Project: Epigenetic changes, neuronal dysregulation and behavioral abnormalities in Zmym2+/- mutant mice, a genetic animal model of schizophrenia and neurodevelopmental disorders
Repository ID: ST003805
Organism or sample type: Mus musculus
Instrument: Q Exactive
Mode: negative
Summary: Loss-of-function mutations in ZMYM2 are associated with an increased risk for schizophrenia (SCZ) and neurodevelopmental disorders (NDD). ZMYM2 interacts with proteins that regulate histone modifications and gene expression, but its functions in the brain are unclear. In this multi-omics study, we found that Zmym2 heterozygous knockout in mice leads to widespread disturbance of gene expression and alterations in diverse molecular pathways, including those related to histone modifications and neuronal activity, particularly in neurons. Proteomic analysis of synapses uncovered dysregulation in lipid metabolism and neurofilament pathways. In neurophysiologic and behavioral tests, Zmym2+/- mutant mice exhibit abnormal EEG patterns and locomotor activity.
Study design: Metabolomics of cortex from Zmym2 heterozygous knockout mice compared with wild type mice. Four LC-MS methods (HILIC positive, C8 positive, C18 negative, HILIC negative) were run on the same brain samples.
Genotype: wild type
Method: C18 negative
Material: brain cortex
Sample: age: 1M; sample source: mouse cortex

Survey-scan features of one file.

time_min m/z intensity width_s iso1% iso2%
18.70 159.067 2.2e5 1 - -
18.70 213.078 6.1e5 2 - -
18.70 156.012 3.2e5 2 - -
18.70 214.070 2.5e5 2 - -
18.71 116.928 2.0e6 5 - -
18.71 158.939 1.5e6 3 - -
18.71 150.991 1.1e6 25 - -
18.71 146.011 9.8e5 1 - -
18.71 135.895 9.7e5 10 - -
18.71 110.008 8.6e5 7 - -
18.71 121.029 5.8e5 3 - -
18.71 107.036 9.6e5 2 - -
18.71 131.036 7.5e5 1 - -
18.71 89.024 4.7e5 18 - -
18.72 139.015 3.8e5 11 - -
18.74 130.041 5.4e5 2 8 -
18.74 157.052 3.5e5 3 - -
18.74 155.036 2.9e5 1 - -
18.74 116.025 2.3e5 2 - -
18.74 141.020 2.2e5 3 - -
18.75 145.052 2.5e5 3 9 -
18.77 116.928 1.3e6 3 - -
18.77 136.892 2.2e6 15 - -
18.77 158.939 1.2e6 5 - -
18.77 149.976 2.5e5 1 - -
18.79 149.988 5.6e5 6 - -
18.82 146.011 9.6e5 2 - -
18.84 90.009 6.2e5 1 - -
18.84 92.025 2.3e5 2 - -
18.84 118.041 2.3e5 2 - -
18.84 116.928 1.1e6 3 - -
18.84 145.052 7.7e5 1 7 -
18.84 146.011 8.4e5 2 - -
18.85 150.013 2.3e5 6 - -
18.85 133.052 3.4e5 2 - -
18.86 131.036 1.9e6 1 6 -
18.86 107.036 1.5e6 1 4 -
18.86 157.052 5.2e5 1 - -
18.86 172.063 4.5e5 1 - -
18.86 120.057 4.2e5 4 - -
18.86 213.089 3.0e5 1 - -
18.86 186.078 2.2e5 3 - -
18.87 116.928 1.0e6 3 - -
18.88 158.939 1.0e6 6 - -
18.88 150.991 9.2e5 15 - -
18.88 146.011 9.1e5 1 - -
18.88 135.895 6.9e5 3 - -
18.88 149.989 6.3e5 8 - -
18.88 130.041 5.3e5 1 - -
18.88 120.057 3.3e5 1 - -
18.88 139.015 3.3e5 10 - -
18.88 171.067 2.7e5 1 - -
18.88 132.057 2.3e5 1 - -
18.88 83.025 9.7e5 1 2 3
18.88 145.052 4.9e5 1 - -
18.90 116.928 1.1e6 3 - -
18.92 146.011 8.7e5 3 - -
18.92 149.989 5.3e5 6 - -
18.94 146.011 9.9e5 2 - -
18.94 116.928 9.6e5 5 - -
18.94 83.025 7.5e5 2 - -
18.94 149.988 6.7e5 11 - -
18.94 149.976 2.9e5 2 - -
18.94 133.052 2.6e5 1 - -
18.94 150.014 2.3e5 1 - -
18.94 107.036 7.4e5 1 - -
18.94 145.052 3.8e5 1 - -
18.94 130.041 2.3e5 1 - -
18.95 131.036 5.7e5 1 - -
18.96 158.939 9.9e5 3 - -
18.97 107.036 1.1e6 1 - -
18.97 131.036 9.9e5 1 - -
18.97 145.052 5.2e5 1 - -
18.97 130.041 3.3e5 1 - -
18.97 172.063 2.3e5 1 - -
18.97 116.025 2.3e5 1 - -
18.98 146.011 7.7e5 3 - -
18.98 83.025 5.4e5 1 - -
18.98 133.052 2.2e5 2 - -
18.99 157.052 2.9e5 1 - -
19.00 116.928 7.6e5 1 - -
19.01 136.892 1.6e6 2 - -
19.04 136.892 1.8e6 8 - -
19.04 116.928 8.6e5 3 - -
19.04 135.895 6.2e5 14 - -
19.04 121.029 4.8e5 8 - -
19.04 149.986 2.6e5 3 - -
19.04 131.036 1.5e6 1 9 3
19.04 146.011 9.7e5 1 - -
19.04 150.014 3.0e5 2 - -
19.04 107.036 2.1e6 1 4 6
19.04 83.025 1.1e6 2 - -
19.04 145.052 1.1e6 2 8 -
19.04 107.044 1.0e6 2 - -
19.04 90.010 9.8e5 1 - -
19.04 130.041 6.9e5 2 8 19
19.04 157.052 5.7e5 2 8 -
19.04 133.052 5.7e5 2 7 -
19.04 116.025 4.9e5 2 - -
19.04 120.057 4.6e5 2 7 -
